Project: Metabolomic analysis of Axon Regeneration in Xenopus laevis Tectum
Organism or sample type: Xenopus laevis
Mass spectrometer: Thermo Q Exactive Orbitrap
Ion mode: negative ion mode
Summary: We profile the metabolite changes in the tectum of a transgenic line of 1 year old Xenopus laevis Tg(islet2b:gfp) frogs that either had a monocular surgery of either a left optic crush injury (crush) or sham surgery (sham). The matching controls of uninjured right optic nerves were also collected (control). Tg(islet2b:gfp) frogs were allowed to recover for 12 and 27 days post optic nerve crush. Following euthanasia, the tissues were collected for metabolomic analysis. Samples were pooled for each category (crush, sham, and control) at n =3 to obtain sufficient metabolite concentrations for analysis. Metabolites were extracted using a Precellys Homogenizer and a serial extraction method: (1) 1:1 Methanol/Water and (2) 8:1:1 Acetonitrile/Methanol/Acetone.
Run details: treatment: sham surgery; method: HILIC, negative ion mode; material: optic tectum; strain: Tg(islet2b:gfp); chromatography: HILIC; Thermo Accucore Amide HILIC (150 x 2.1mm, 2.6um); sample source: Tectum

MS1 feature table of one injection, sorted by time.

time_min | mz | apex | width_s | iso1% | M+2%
0.36 | 192.8693 | 6.2e3 | 4 | - | -
0.36 | 220.1000 | 6.2e3 | 4 | - | -
0.36 | 441.4248 | 5.8e3 | 6 | - | -
0.36 | 435.6922 | 5.4e3 | 4 | - | -
0.36 | 129.9201 | 5.1e3 | 8 | - | -
0.40 | 82.9706 | 7.8e4 | 4 | - | -
0.40 | 160.8380 | 6.8e3 | 8 | - | -
0.41 | 152.8860 | 7.3e4 | 4 | - | -
0.43 | 178.9767 | 1.3e5 | 13 | - | -
0.43 | 162.9816 | 1.1e5 | 10 | - | -
0.43 | 68.9945 | 5.4e4 | 5 | - | -
0.43 | 107.9927 | 3.9e4 | 14 | - | -
0.43 | 236.0808 | 7.9e3 | 12 | - | -
0.43 | 87.7184 | 6.1e3 | 15 | - | -
0.43 | 352.9883 | 6.0e3 | 17 | - | -
0.43 | 361.0379 | 5.3e3 | 6 | - | -
0.43 | 144.0559 | 5.3e3 | 12 | - | -
0.43 | 101.9230 | 5.1e3 | 23 | - | -
0.45 | 136.8908 | 3.0e5 | 8 | - | -
0.45 | 193.8152 | 2.8e5 | 9 | - | -
0.45 | 257.8196 | 2.7e5 | 4 | - | -
0.45 | 255.8225 | 2.6e5 | 4 | - | -
0.45 | 160.8413 | 2.4e5 | 4 | - | -
0.45 | 162.8384 | 2.4e5 | 4 | - | -
0.45 | 205.8394 | 2.3e5 | 4 | - | -
0.45 | 207.8365 | 2.2e5 | 4 | - | -
0.45 | 134.8641 | 2.2e5 | 4 | - | -
0.45 | 167.8361 | 2.1e5 | 4 | - | -
0.45 | 214.1348 | 2.0e5 | 5 | 12 | -
0.45 | 179.8918 | 2.0e5 | 3 | - | -
0.45 | 186.1032 | 2.0e5 | 4 | 12 | -
0.45 | 145.9228 | 1.9e5 | 5 | 11 | -
0.45 | 99.9246 | 1.8e5 | 16 | - | -
0.45 | 381.1608 | 1.7e5 | 4 | 25 | 35
0.45 | 160.9176 | 1.6e5 | 12 | - | -
0.45 | 169.8330 | 1.6e5 | 4 | - | -
0.45 | 200.1190 | 1.5e5 | 5 | - | -
0.45 | 169.8629 | 1.4e5 | 5 | - | -
0.45 | 134.8652 | 1.3e5 | 4 | - | -
0.45 | 198.8081 | 1.3e5 | 4 | - | -
